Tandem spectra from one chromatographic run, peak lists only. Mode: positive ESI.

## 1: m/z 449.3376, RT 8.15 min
Masse 59.063, Int. 100 | Masse 149.023, Int. 16 | Masse 177.005, Int. 5 | Masse 177.042, Int. 10 | Masse 195.016, Int. 8 | Masse 195.054, Int. 10 | Masse 219.057, Int. 6 | Masse 219.088, Int. 5 | Masse 237.064, Int. 4 | Masse 279.090, Int. 11 | Masse 279.109, Int. 6 | Masse 449.333, Int. 15

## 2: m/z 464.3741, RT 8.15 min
Masse 74.098, Int. 52 | Masse 149.021, Int. 44 | Masse 177.041, Int. 41 | Masse 195.017, Int. 76 | Masse 195.050, Int. 35 | Masse 219.058, Int. 83 | Masse 219.084, Int. 26 | Masse 237.062, Int. 46 | Masse 279.089, Int. 65 | Masse 279.109, Int. 25 | Masse 279.159, Int. 39 | Masse 449.306, Int. 15 | Masse 449.330, Int. 100 | Masse 449.354, Int. 48

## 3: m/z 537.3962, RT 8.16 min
Masse 219.090, Int. 4 | Masse 237.069, Int. 4 | Masse 279.091, Int. 13 | Masse 449.336, Int. 13 | Masse 478.386, Int. 100 | Masse 537.390, Int. 75

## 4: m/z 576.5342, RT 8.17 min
Masse 449.335, Int. 5 | Masse 478.388, Int. 46 | Masse 537.392, Int. 69 | Masse 576.531, Int. 100

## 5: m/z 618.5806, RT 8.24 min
Masse 88.077, Int. 16 | Masse 88.113, Int. 100 | Masse 228.268, Int. 13 | Masse 583.361, Int. 6 | Masse 618.574, Int. 82

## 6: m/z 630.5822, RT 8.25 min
Masse 55.060, Int. 6 | Masse 100.112, Int. 17 | Masse 228.269, Int. 13 | Masse 228.289, Int. 3 | Masse 411.375, Int. 4 | Masse 441.374, Int. 8 | Masse 618.492, Int. 9 | Masse 618.541, Int. 57 | Masse 618.577, Int. 73 | Masse 618.616, Int. 9 | Masse 630.580, Int. 100

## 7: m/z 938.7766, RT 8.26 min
Masse 149.023, Int. 23 | Masse 167.035, Int. 7 | Masse 279.160, Int. 8 | Masse 391.283, Int. 100 | Masse 419.350, Int. 18 | Masse 475.413, Int. 33 | Masse 548.502, Int. 47 | Masse 613.445, Int. 6 | Masse 618.569, Int. 40 | Masse 630.458, Int. 16 | Masse 630.577, Int. 54 | Masse 938.769, Int. 7

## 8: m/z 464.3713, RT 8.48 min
Masse 74.098, Int. 11 | Masse 171.138, Int. 5 | Masse 449.288, Int. 8 | Masse 449.337, Int. 100 | Masse 464.372, Int. 13

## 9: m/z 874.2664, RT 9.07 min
Masse 299.060, Int. 5 | Masse 355.069, Int. 12 | Masse 832.238, Int. 100 | Masse 874.264, Int. 18

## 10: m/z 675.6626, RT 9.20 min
Masse 360.353, Int. 28 | Masse 640.626, Int. 100 | Masse 675.665, Int. 12

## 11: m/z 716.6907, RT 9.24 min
Masse 59.063, Int. 29 | Masse 640.625, Int. 12 | Masse 703.693, Int. 100 | Masse 716.689, Int. 55

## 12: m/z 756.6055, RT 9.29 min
Masse 355.252, Int. 14 | Masse 373.262, Int. 6 | Masse 641.628, Int. 4 | Masse 642.632, Int. 4 | Masse 643.636, Int. 76 | Masse 678.675, Int. 5 | Masse 696.582, Int. 30 | Masse 745.740, Int. 29 | Masse 756.604, Int. 100

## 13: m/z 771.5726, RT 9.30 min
Masse 355.252, Int. 13 | Masse 370.229, Int. 5 | Masse 373.261, Int. 5 | Masse 397.297, Int. 4 | Masse 431.282, Int. 6 | Masse 640.629, Int. 7 | Masse 643.636, Int. 33 | Masse 696.585, Int. 30 | Masse 711.558, Int. 9 | Masse 745.738, Int. 15 | Masse 756.604, Int. 100 | Masse 771.580, Int. 57

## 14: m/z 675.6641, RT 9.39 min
Masse 360.351, Int. 49 | Masse 640.625, Int. 100 | Masse 642.279, Int. 8 | Masse 658.637, Int. 5 | Masse 675.663, Int. 18

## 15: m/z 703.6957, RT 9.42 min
Masse 640.624, Int. 27 | Masse 664.645, Int. 100 | Masse 703.694, Int. 78

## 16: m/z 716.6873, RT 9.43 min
Masse 59.063, Int. 23 | Masse 640.627, Int. 12 | Masse 664.644, Int. 46 | Masse 703.694, Int. 100 | Masse 716.691, Int. 38

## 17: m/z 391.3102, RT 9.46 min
Masse 149.024, Int. 100 | Masse 167.034, Int. 12 | Masse 279.159, Int. 5

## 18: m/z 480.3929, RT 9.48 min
Masse 88.113, Int. 13 | Masse 89.116, Int. 5 | Masse 149.023, Int. 20 | Masse 279.160, Int. 7 | Masse 301.138, Int. 7 | Masse 391.283, Int. 22 | Masse 413.265, Int. 100 | Masse 436.341, Int. 16 | Masse 480.391, Int. 4

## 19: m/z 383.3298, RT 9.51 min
Masse 149.024, Int. 72 | Masse 173.054, Int. 15 | Masse 177.005, Int. 14 | Masse 177.044, Int. 57 | Masse 195.016, Int. 63 | Masse 195.052, Int. 35 | Masse 219.052, Int. 32 | Masse 219.062, Int. 16 | Masse 219.092, Int. 28 | Masse 237.061, Int. 21 | Masse 279.089, Int. 21 | Masse 279.105, Int. 12 | Masse 279.163, Int. 17 | Masse 383.332, Int. 100

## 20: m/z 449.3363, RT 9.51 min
Masse 59.062, Int. 100 | Masse 149.021, Int. 31 | Masse 177.005, Int. 10 | Masse 177.042, Int. 20 | Masse 191.060, Int. 6 | Masse 195.017, Int. 28 | Masse 195.053, Int. 19 | Masse 219.054, Int. 11 | Masse 237.065, Int. 22 | Masse 278.909, Int. 6 | Masse 279.092, Int. 25 | Masse 383.317, Int. 9 | Masse 383.330, Int. 41 | Masse 449.334, Int. 11

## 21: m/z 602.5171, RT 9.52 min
Masse 88.112, Int. 10 | Masse 149.027, Int. 12 | Masse 177.042, Int. 7 | Masse 195.018, Int. 13 | Masse 219.054, Int. 14 | Masse 219.087, Int. 12 | Masse 237.059, Int. 6 | Masse 261.112, Int. 9 | Masse 279.096, Int. 20 | Masse 383.295, Int. 6 | Masse 383.327, Int. 30 | Masse 383.344, Int. 20 | Masse 401.227, Int. 6 | Masse 478.386, Int. 100

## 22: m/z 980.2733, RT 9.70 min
Masse 149.022, Int. 9 | Masse 279.160, Int. 5 | Masse 291.231, Int. 14 | Masse 299.061, Int. 9 | Masse 355.069, Int. 8 | Masse 359.026, Int. 4 | Masse 391.282, Int. 17 | Masse 429.085, Int. 11 | Masse 480.395, Int. 6 | Masse 503.104, Int. 9 | Masse 655.489, Int. 13 | Masse 963.724, Int. 100 | Masse 980.274, Int. 94

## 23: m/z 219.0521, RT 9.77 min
Masse 54.987, Int. 8 | Masse 56.966, Int. 27 | Masse 56.971, Int. 11 | Masse 98.976, Int. 100 | Masse 116.986, Int. 72 | Masse 134.995, Int. 18 | Masse 135.005, Int. 10 | Masse 177.012, Int. 17 | Masse 177.044, Int. 67 | Masse 195.012, Int. 27 | Masse 195.021, Int. 8 | Masse 195.052, Int. 81

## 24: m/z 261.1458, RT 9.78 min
Masse 141.016, Int. 15 | Masse 177.004, Int. 43 | Masse 177.014, Int. 13 | Masse 177.043, Int. 100 | Masse 195.017, Int. 55 | Masse 195.051, Int. 51 | Masse 200.064, Int. 18 | Masse 219.034, Int. 14 | Masse 219.091, Int. 50 | Masse 219.174, Int. 42 | Masse 219.188, Int. 54 | Masse 237.062, Int. 22 | Masse 237.102, Int. 58 | Masse 238.094, Int. 15

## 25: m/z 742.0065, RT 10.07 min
Masse 577.849, Int. 26 | Masse 659.927, Int. 11 | Masse 742.005, Int. 100

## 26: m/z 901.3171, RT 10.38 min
Masse 595.848, Int. 2 | Masse 596.854, Int. 38 | Masse 597.861, Int. 20 | Masse 612.882, Int. 19 | Masse 613.888, Int. 10 | Masse 901.314, Int. 100

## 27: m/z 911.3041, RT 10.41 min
Masse 606.848, Int. 16 | Masse 607.853, Int. 16 | Masse 608.852, Int. 20 | Masse 609.864, Int. 9 | Masse 609.880, Int. 5 | Masse 610.871, Int. 12 | Masse 610.903, Int. 2 | Masse 611.352, Int. 2 | Masse 611.873, Int. 6 | Masse 612.887, Int. 3 | Masse 911.304, Int. 100

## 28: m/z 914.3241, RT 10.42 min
Masse 606.845, Int. 1 | Masse 607.853, Int. 2 | Masse 608.858, Int. 3 | Masse 609.866, Int. 25 | Masse 610.873, Int. 25 | Masse 611.878, Int. 18 | Masse 612.884, Int. 10 | Masse 613.890, Int. 5 | Masse 911.307, Int. 7 | Masse 914.324, Int. 100

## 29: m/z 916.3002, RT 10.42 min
Masse 609.865, Int. 5 | Masse 610.872, Int. 13 | Masse 611.877, Int. 100 | Masse 612.884, Int. 90 | Masse 613.890, Int. 38 | Masse 914.325, Int. 10

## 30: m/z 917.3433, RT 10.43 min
Masse 611.878, Int. 19 | Masse 612.882, Int. 100 | Masse 613.889, Int. 71 | Masse 614.896, Int. 10 | Masse 917.340, Int. 86

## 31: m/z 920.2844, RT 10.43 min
Masse 612.883, Int. 19 | Masse 613.891, Int. 47 | Masse 614.894, Int. 91 | Masse 615.896, Int. 100 | Masse 917.342, Int. 6

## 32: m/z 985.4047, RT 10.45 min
Masse 88.113, Int. 16 | Masse 923.305, Int. 90 | Masse 943.360, Int. 42 | Masse 985.409, Int. 100

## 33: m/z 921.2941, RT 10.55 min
Masse 613.889, Int. 2 | Masse 614.895, Int. 6 | Masse 615.898, Int. 11 | Masse 616.900, Int. 10 | Masse 632.854, Int. 1 | Masse 633.860, Int. 1 | Masse 918.343, Int. 1 | Masse 921.297, Int. 100

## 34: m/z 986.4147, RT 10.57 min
Masse 88.113, Int. 9 | Masse 615.894, Int. 3 | Masse 616.898, Int. 3 | Masse 921.290, Int. 61 | Masse 941.289, Int. 19 | Masse 941.345, Int. 31 | Masse 986.415, Int. 100

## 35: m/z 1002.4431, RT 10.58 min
Masse 102.128, Int. 6 | Masse 920.290, Int. 6 | Masse 921.293, Int. 24 | Masse 941.286, Int. 7 | Masse 941.347, Int. 12 | Masse 986.413, Int. 100 | Masse 1002.441, Int. 50

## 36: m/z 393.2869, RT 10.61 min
Masse 149.023, Int. 100 | Masse 150.026, Int. 96 | Masse 151.028, Int. 56 | Masse 167.033, Int. 13 | Masse 168.037, Int. 14 | Masse 169.039, Int. 9 | Masse 192.073, Int. 5 | Masse 193.075, Int. 5 | Masse 209.081, Int. 5 | Masse 210.084, Int. 5 | Masse 211.088, Int. 4 | Masse 280.162, Int. 8 | Masse 281.163, Int. 5 | Masse 393.292, Int. 31

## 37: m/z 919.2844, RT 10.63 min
Masse 613.892, Int. 49 | Masse 614.896, Int. 100 | Masse 615.897, Int. 5

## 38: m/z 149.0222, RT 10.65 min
Masse 121.029, Int. 21 | Masse 130.158, Int. 100 | Masse 149.025, Int. 17

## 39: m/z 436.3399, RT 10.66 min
Masse 149.023, Int. 90 | Masse 167.034, Int. 16 | Masse 191.070, Int. 8 | Masse 209.081, Int. 9 | Masse 279.161, Int. 5 | Masse 301.137, Int. 8 | Masse 391.285, Int. 31 | Masse 413.265, Int. 100 | Masse 436.345, Int. 6

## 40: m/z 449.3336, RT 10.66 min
Masse 59.063, Int. 27 | Masse 149.023, Int. 56 | Masse 167.034, Int. 12 | Masse 191.071, Int. 6 | Masse 209.083, Int. 7 | Masse 279.157, Int. 8 | Masse 301.142, Int. 7 | Masse 391.287, Int. 37 | Masse 413.267, Int. 100 | Masse 436.340, Int. 5

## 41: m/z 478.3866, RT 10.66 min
Masse 88.114, Int. 100 | Masse 149.023, Int. 5 | Masse 391.283, Int. 5 | Masse 413.266, Int. 16 | Masse 478.389, Int. 10

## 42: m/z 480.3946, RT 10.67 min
Masse 88.113, Int. 30 | Masse 89.116, Int. 9 | Masse 149.022, Int. 17 | Masse 167.035, Int. 8 | Masse 191.073, Int. 9 | Masse 209.082, Int. 6 | Masse 279.160, Int. 10 | Masse 391.279, Int. 25 | Masse 413.264, Int. 100 | Masse 413.296, Int. 6 | Masse 436.342, Int. 14 | Masse 478.386, Int. 93 | Masse 478.433, Int. 7 | Masse 480.400, Int. 15

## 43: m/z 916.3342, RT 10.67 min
Masse 391.283, Int. 9 | Masse 413.265, Int. 26 | Masse 475.295, Int. 5 | Masse 478.386, Int. 34 | Masse 480.395, Int. 5 | Masse 492.404, Int. 17 | Masse 579.532, Int. 100 | Masse 611.880, Int. 22 | Masse 612.884, Int. 16 | Masse 613.889, Int. 8 | Masse 694.536, Int. 14 | Masse 916.338, Int. 55

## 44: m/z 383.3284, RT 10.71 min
Masse 149.022, Int. 24 | Masse 177.007, Int. 9 | Masse 177.042, Int. 20 | Masse 195.017, Int. 22 | Masse 195.054, Int. 14 | Masse 209.078, Int. 4 | Masse 219.055, Int. 26 | Masse 219.089, Int. 14 | Masse 237.031, Int. 3 | Masse 237.064, Int. 23 | Masse 237.099, Int. 8 | Masse 279.093, Int. 41 | Masse 279.149, Int. 10 | Masse 383.330, Int. 100

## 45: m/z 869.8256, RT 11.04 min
Masse 579.532, Int. 5 | Masse 580.536, Int. 23 | Masse 581.540, Int. 47 | Masse 582.543, Int. 36 | Masse 869.824, Int. 100

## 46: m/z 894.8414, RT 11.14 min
Masse 579.533, Int. 36 | Masse 607.565, Int. 73 | Masse 894.845, Int. 100

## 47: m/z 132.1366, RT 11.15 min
Masse 58.067, Int. 8 | Masse 86.100, Int. 12 | Masse 130.160, Int. 100 | Masse 132.139, Int. 30

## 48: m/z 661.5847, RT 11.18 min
Masse 149.022, Int. 11 | Masse 167.029, Int. 5 | Masse 191.069, Int. 4 | Masse 279.158, Int. 7 | Masse 363.164, Int. 9 | Masse 369.358, Int. 24 | Masse 383.334, Int. 6 | Masse 391.284, Int. 23 | Masse 413.264, Int. 31 | Masse 478.385, Int. 100 | Masse 492.405, Int. 48 | Masse 661.589, Int. 54

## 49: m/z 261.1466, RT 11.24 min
Masse 98.979, Int. 17 | Masse 131.962, Int. 28 | Masse 140.002, Int. 19 | Masse 149.973, Int. 74 | Masse 158.019, Int. 27 | Masse 167.982, Int. 53 | Masse 172.986, Int. 21 | Masse 173.005, Int. 21 | Masse 192.017, Int. 100 | Masse 195.060, Int. 55 | Masse 206.031, Int. 23 | Masse 215.030, Int. 36 | Masse 218.067, Int. 23 | Masse 242.969, Int. 29

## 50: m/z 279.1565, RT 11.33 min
Masse 88.113, Int. 10 | Masse 98.976, Int. 29 | Masse 116.986, Int. 10 | Masse 130.159, Int. 100 | Masse 149.022, Int. 78 | Masse 159.031, Int. 8 | Masse 177.006, Int. 22 | Masse 177.043, Int. 42 | Masse 195.017, Int. 36 | Masse 195.053, Int. 34 | Masse 219.056, Int. 34 | Masse 219.091, Int. 12 | Masse 237.065, Int. 21 | Masse 237.099, Int. 11

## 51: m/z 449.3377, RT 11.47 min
Masse 59.063, Int. 100 | Masse 449.342, Int. 75

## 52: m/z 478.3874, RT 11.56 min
Masse 88.113, Int. 100 | Masse 383.330, Int. 13 | Masse 478.387, Int. 32

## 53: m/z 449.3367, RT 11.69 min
Masse 59.063, Int. 22 | Masse 149.023, Int. 100 | Masse 167.034, Int. 12 | Masse 191.069, Int. 5 | Masse 209.081, Int. 5 | Masse 279.159, Int. 11 | Masse 391.284, Int. 34 | Masse 449.336, Int. 9

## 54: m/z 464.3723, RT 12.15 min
Masse 74.098, Int. 77 | Masse 88.113, Int. 8 | Masse 149.023, Int. 23 | Masse 171.138, Int. 22 | Masse 447.123, Int. 21 | Masse 447.343, Int. 20 | Masse 464.372, Int. 100

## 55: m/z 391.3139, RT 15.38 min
Masse 149.024, Int. 100 | Masse 167.034, Int. 11 | Masse 279.159, Int. 5

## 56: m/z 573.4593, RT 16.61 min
Masse 59.063, Int. 58 | Masse 538.481, Int. 5 | Masse 573.462, Int. 100

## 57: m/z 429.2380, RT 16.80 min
Masse 59.064, Int. 2 | Masse 178.957, Int. 3 | Masse 383.333, Int. 32 | Masse 429.239, Int. 100

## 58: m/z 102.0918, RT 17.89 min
Masse 60.046, Int. 100 | Masse 60.083, Int. 54 | Masse 102.091, Int. 19

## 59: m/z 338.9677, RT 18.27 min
Masse 177.007, Int. 32 | Masse 195.018, Int. 100 | Masse 198.989, Int. 10 | Masse 219.054, Int. 13 | Masse 237.027, Int. 49 | Masse 237.064, Int. 61 | Masse 250.973, Int. 14 | Masse 274.974, Int. 43 | Masse 279.076, Int. 44 | Masse 279.113, Int. 37 | Masse 292.986, Int. 86 | Masse 293.036, Int. 13 | Masse 335.032, Int. 36 | Masse 338.966, Int. 85

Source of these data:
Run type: pooled QC
Title: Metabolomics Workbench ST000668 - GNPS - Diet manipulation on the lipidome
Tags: Metabolomics Workbench, ST000668, MS analysis
